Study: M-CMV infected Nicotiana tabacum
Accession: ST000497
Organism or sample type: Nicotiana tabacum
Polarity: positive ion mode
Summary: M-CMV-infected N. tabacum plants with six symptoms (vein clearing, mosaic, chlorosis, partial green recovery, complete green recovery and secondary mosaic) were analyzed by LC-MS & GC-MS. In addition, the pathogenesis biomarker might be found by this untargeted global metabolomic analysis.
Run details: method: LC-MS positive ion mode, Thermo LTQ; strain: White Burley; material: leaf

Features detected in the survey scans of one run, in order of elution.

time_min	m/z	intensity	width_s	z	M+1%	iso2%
2.97	362.3	1.5e4	2	-	-	-
2.97	546.4	1.2e4	3	-	-	-
2.97	782.8	1.1e4	5	-	-	-
2.97	630.1	1.1e4	3	-	-	-
2.97	610.2	1.1e4	6	-	-	-
2.98	431.4	5.3e4	2	-	-	-
2.98	521.7	5.1e4	3	-	-	-
2.98	486.1	3.0e4	2	-	-	-
2.98	318.3	2.1e4	3	-	-	-
2.98	626.9	1.9e4	2	1	22	-
2.98	319.1	1.7e4	3	-	-	-
2.98	503.7	1.7e4	3	-	-	-
2.98	327.3	1.5e4	2	-	-	-
2.98	82.3	1.4e4	4	-	-	-
2.98	340.4	1.4e4	4	-	-	-
2.98	343.3	1.3e4	2	-	-	-
2.98	654.2	1.1e4	2	-	-	-
2.99	375.2	2.0e4	5	-	-	-
2.99	580.6	1.7e4	3	1	51	-
2.99	590.2	1.4e4	2	-	-	-
2.99	785.1	1.3e4	3	1	57	-
2.99	525.1	1.2e4	3	-	-	-
2.99	538.1	1.1e4	3	-	-	-
2.99	374.3	4.7e4	2	-	-	-
2.99	238.2	3.3e4	2	-	-	-
2.99	231.2	3.1e4	2	-	-	-
2.99	315.3	3.0e4	2	-	-	-
2.99	325.3	1.7e4	2	-	-	-
2.99	585.8	1.3e4	3	-	-	-
2.99	310.3	1.2e4	4	-	-	-
3.00	346.2	3.6e4	2	-	-	-
3.00	389.3	3.2e4	2	-	-	-
3.00	351.3	2.5e4	2	-	-	-
3.00	369.3	1.7e4	4	-	-	-
3.00	600.5	1.6e4	3	1	56	-
3.01	387.2	5.0e4	2	1	34	-
3.01	166.1	3.0e4	3	-	-	-
3.01	263.0	1.5e4	2	-	-	-
3.01	465.4	1.3e4	4	-	-	-
3.01	330.3	1.3e4	3	-	-	-
